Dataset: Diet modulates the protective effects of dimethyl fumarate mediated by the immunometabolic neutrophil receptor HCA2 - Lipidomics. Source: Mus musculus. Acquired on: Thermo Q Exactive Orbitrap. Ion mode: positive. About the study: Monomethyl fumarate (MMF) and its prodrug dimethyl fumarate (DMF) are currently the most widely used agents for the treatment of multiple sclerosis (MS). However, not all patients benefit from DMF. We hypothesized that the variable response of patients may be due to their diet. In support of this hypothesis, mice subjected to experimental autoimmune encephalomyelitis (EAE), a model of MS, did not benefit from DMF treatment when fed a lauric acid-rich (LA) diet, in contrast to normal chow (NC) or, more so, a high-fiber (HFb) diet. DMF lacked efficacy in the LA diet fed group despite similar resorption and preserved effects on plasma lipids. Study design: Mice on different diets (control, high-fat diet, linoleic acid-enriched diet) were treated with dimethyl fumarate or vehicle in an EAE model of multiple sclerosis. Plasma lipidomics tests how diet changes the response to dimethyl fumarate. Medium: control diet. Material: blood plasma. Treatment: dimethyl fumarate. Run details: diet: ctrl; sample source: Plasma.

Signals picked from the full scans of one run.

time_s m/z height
220 1458.946 2.9e5
220 542.699 2.5e5
223 536.370 6.4e6
223 716.478 3.3e6
223 676.233 3.1e6
223 530.357 2.1e6
223 369.383 1.8e6
223 694.465 1.7e6
223 558.352 1.0e6
223 556.396 9.0e5
223 482.404 8.8e5
223 729.978 8.4e5
223 1062.624 5.6e5
223 706.145 4.7e5
223 698.215 3.8e5
223 656.168 3.7e5
223 1018.597 2.9e5
226 554.175 5.0e6
226 371.101 4.6e6
226 355.069 2.1e6
226 583.323 8.5e5
226 672.452 7.7e5
226 601.334 7.1e5
226 438.378 6.3e5
226 870.889 5.5e5
226 914.916 4.6e5
226 855.879 4.3e5
226 899.906 3.8e5
226 915.250 3.5e5
226 871.897 3.2e5
226 886.574 3.0e5
226 944.266 2.6e5
228 574.386 6.6e5
228 885.900 5.1e5
228 826.865 4.4e5
228 900.911 2.4e5
231 650.438 6.7e6
231 1139.539 6.4e6
231 428.373 2.6e6
231 760.576 1.6e6
231 672.420 1.2e6
231 1042.687 9.5e5
231 1127.672 9.4e5
231 1206.695 7.6e5
231 812.186 4.4e5
231 256.300 3.8e5
231 797.847 2.9e5
231 842.207 2.3e5
234 600.402 2.0e6
234 1154.692 9.7e5
237 1137.702 9.2e6
237 1138.201 1.9e6
237 676.454 1.4e6
237 1098.694 1.3e6
237 1044.705 1.3e6
237 1112.702 1.3e6
237 1128.676 1.2e6
237 891.355 9.8e5
237 675.451 8.3e5
237 1065.685 4.9e5
237 646.277 3.7e5
238 1085.688 6.5e6
238 1103.707 3.9e6
238 1058.723 3.5e6
238 1661.070 2.6e6
238 1019.702 2.5e6
238 341.304 2.5e6
238 261.930 1.8e6
238 1067.207 1.8e6
238 690.125 1.3e6
238 524.689 9.8e5
238 660.439 9.0e5
238 982.640 8.0e5
238 1100.644 7.0e5
238 869.374 6.5e5
238 960.128 6.1e5
241 524.423 5.9e6
241 1365.391 5.3e6
241 808.033 4.4e6
241 1361.380 2.0e6
241 1074.187 1.9e6
241 622.408 1.7e6
241 524.447 1.6e6
241 1373.883 1.5e6
241 915.603 1.3e6
241 631.421 1.3e6
241 894.091 1.3e6
241 937.616 1.1e6
241 956.652 1.0e6
241 524.050 6.9e5
241 447.285 6.5e5
241 503.252 5.9e5
241 1068.702 5.8e5
241 543.345 5.2e5
245 562.326 7.7e6
245 1095.731 6.1e6
245 1005.685 3.8e6
245 1027.668 3.3e6
245 850.064 1.2e6
245 872.080 1.2e6
245 1205.688 1.2e6
245 842.027 1.1e6
245 828.051 1.0e6
245 872.628 9.4e5
245 1083.729 9.2e5
245 546.396 8.2e5
245 870.377 7.0e5
245 876.022 5.6e5
245 1155.695 5.6e5
248 572.368 5.8e6
248 614.340 4.4e6
248 784.579 1.0e6
248 513.295 9.9e5
248 504.305 9.3e5
248 913.337 5.7e5
248 784.027 4.7e5
248 461.265 3.7e5
251 576.403 1.4e6
251 598.385 4.8e5
251 338.342 4.2e5
251 542.322 2.3e5
251 743.839 2.2e5
251 700.455 2.2e5
251 729.164 2.0e5
251 545.345 2.0e5
253 629.440 2.2e5
253 914.601 2.1e5
255 793.629 3.5e6
255 408.309 3.4e6
255 771.647 2.3e6
255 424.283 1.5e6
255 431.385 1.3e6
255 266.173 1.1e6
255 406.293 1.1e6
255 250.178 5.6e5
255 686.543 3.2e5
255 363.307 2.8e5
255 1040.704 2.2e5
255 368.316 2.2e5
255 334.308 2.1e5
255 652.500 2.0e5
256 628.196 5.2e6
256 366.220 1.4e6
256 371.102 4.9e5
256 355.070 3.6e5
256 974.665 3.1e5
256 642.516 3.0e5
256 406.330 2.9e5
256 694.467 2.3e5
256 445.121 2.1e5
258 585.272 1.9e6
258 508.378 1.3e6
258 299.139 4.6e5
258 607.254 3.8e5
258 629.235 2.8e5
258 651.218 2.7e5
258 598.490 2.5e5
258 732.483 2.4e5
259 440.293 2.4e5
259 480.382 2.2e5
261 664.456 2.9e5
261 554.463 2.8e5
261 930.639 2.0e5
262 560.370 6.4e6
262 501.296 1.3e6
262 532.375 9.9e5
262 520.377 7.8e5
262 628.358 4.3e5
262 473.301 4.3e5
262 576.344 3.4e5
262 973.659 2.1e5
264 510.393 9.3e6
264 466.330 7.1e5
265 793.630 8.2e6
265 771.648 5.4e6
265 431.385 2.1e6
265 362.303 1.6e6
265 489.314 1.4e6
265 896.617 1.2e6
265 266.173 1.1e6
265 511.296 1.1e6
265 710.200 9.5e5
265 250.178 5.6e5
265 536.409 5.0e5
265 874.634 4.0e5
265 334.309 3.4e5
265 510.436 3.1e5
265 510.295 2.9e5
265 564.404 2.8e5
265 445.376 2.8e5
265 876.667 2.7e5
265 809.604 2.4e5
265 368.316 2.2e5
267 1047.688 3.1e5
269 678.473 2.1e6
269 832.639 3.8e5
269 584.431 3.5e5
269 508.415 2.7e5
269 468.347 2.7e5
269 700.455 2.4e5
269 466.411 2.2e5
271 788.614 4.4e5
273 744.588 5.0e5
274 503.331 3.9e5
274 562.426 3.1e5
274 456.407 2.6e5
274 672.464 2.5e5
276 700.561 4.9e5
279 656.534 5.1e5
279 429.212 2.3e5
281 955.594 9.8e5
281 615.462 8.7e5
281 705.523 3.7e5
281 971.569 3.3e5
281 694.445 2.3e5
281 966.631 2.1e5
283 546.355 4.0e6
283 1029.680 1.2e6
283 950.641 1.0e6
283 518.324 9.2e5
283 487.281 8.6e5
283 560.371 7.9e5
283 455.336 5.2e5
283 727.504 5.0e5
283 612.507 4.5e5
283 720.460 4.3e5
283 542.324 3.8e5
283 637.444 3.7e5
283 698.479 3.0e5
283 1051.659 2.6e5
283 459.250 2.6e5
283 389.974 2.5e5
283 704.490 2.5e5
283 339.155 2.2e5
283 532.376 2.2e5
283 453.320 2.0e5
284 790.562 1.0e6
284 812.545 6.6e5
286 568.480 4.0e5
286 708.484 2.4e5
286 626.417 2.4e5
288 574.385 9.9e6
288 578.419 4.7e6
288 600.401 1.8e6
288 310.311 1.7e6
288 515.312 1.4e6
288 619.615 9.3e5
288 838.563 4.8e5
288 332.293 4.6e5
288 642.373 4.1e5
288 590.359 4.1e5
288 810.529 3.2e5
288 836.543 2.5e5
288 860.542 2.4e5
289 702.215 9.4e5
289 788.547 6.0e5
289 818.592 5.2e5
289 534.393 4.3e5
289 524.453 4.2e5
289 840.576 2.9e5
289 725.521 2.7e5
292 413.267 9.4e5
292 379.282 4.6e5
292 871.553 2.1e5
293 480.427 3.2e5
296 371.316 3.0e5
296 409.272 2.8e5
298 393.298 4.5e6
298 416.374 2.2e5
299 604.435 1.8e6
299 1011.618 8.2e5
299 336.326 5.7e5
299 875.561 2.3e5
299 835.930 2.3e5
299 358.308 2.1e5
299 319.300 2.0e5
301 473.319 1.6e6
301 999.579 1.5e6
301 511.284 1.3e6
301 1006.665 1.0e6
301 369.352 8.7e5
301 552.311 8.2e5
301 579.272 6.9e5
301 495.301 6.6e5
301 647.259 6.6e5
301 368.425 5.3e5
301 1067.567 4.6e5
301 814.562 2.9e5
301 518.377 2.6e5
301 799.571 2.5e5
301 1035.418 2.4e5
301 878.270 2.3e5
301 511.377 2.3e5
301 715.247 2.2e5
301 596.262 2.2e5
301 1084.557 2.2e5
301 1034.660 2.2e5
301 1135.555 2.1e5
301 780.555 2.0e5
312 948.721 2.6e5
312 1012.652 2.4e5
312 1023.656 2.2e5
312 849.546 2.0e5
314 934.643 5.7e6
314 955.571 5.2e6
314 939.598 5.1e6
314 536.409 5.4e5
314 957.868 4.7e5
314 958.120 4.4e5
314 979.882 4.3e5
314 1002.146 4.1e5
314 968.875 3.9e5
314 947.364 3.9e5
314 1012.902 3.2e5
314 990.888 3.2e5
314 853.542 3.1e5
314 1001.896 3.0e5
314 946.611 3.0e5
314 426.337 2.9e5
314 990.638 2.8e5
314 979.629 2.8e5
314 908.578 2.5e5
314 1023.909 2.5e5
314 756.555 2.5e5
314 1036.676 2.4e5
314 919.585 2.4e5
314 902.585 2.4e5
314 876.572 2.2e5
314 1034.915 2.2e5
314 930.589 2.2e5
314 886.563 2.1e5
314 1034.663 2.0e5
316 904.695 3.3e5
316 888.083 2.7e5
316 1047.180 2.4e5
316 968.624 2.3e5
318 592.435 4.6e5
320 566.419 1.2e6
320 564.440 1.0e6
320 860.669 4.1e5
320 693.387 2.3e5
322 494.362 2.8e5
322 832.797 2.0e5
323 538.424 4.0e6
323 816.643 5.3e5
323 560.406 5.1e5
323 1014.411 3.5e5
323 1036.174 3.1e5
325 1003.404 3.5e5
325 1014.662 2.5e5
325 1036.424 2.3e5
327 772.617 6.6e5
330 1002.902 4.9e5
330 1014.160 4.3e5
330 496.377 2.9e5
330 510.453 2.9e5
330 700.493 2.5e5
330 832.546 2.2e5
330 963.633 2.1e5
331 728.590 8.8e5
331 981.140 6.6e5
331 1003.153 5.6e5
331 969.630 5.2e5
331 1013.909 4.6e5
331 991.644 4.0e5
331 946.862 3.8e5
331 935.603 2.8e5
331 1025.668 2.7e5
331 892.080 2.5e5
333 980.889 6.5e5
333 590.455 5.6e5
333 776.234 2.7e5
333 821.791 2.1e5
335 969.882 6.6e5
335 484.437 2.2e5
335 788.771 2.1e5
336 684.563 8.6e5
336 970.134 6.5e5
336 991.896 6.0e5
336 936.106 4.1e5
336 981.642 3.8e5
336 914.093 3.7e5
336 970.636 3.7e5
336 924.849 3.6e5
336 935.856 3.3e5
336 902.836 2.4e5
336 924.598 2.3e5
338 959.127 6.5e5
338 958.876 6.2e5
338 947.870 5.6e5
338 981.392 4.5e5
338 913.842 3.5e5
338 903.087 3.0e5
338 1015.998 2.7e5
338 892.331 2.5e5
340 915.352 3.1e5
340 1030.673 2.4e5
340 881.326 2.3e5
343 774.566 1.1e6
343 853.644 8.5e5
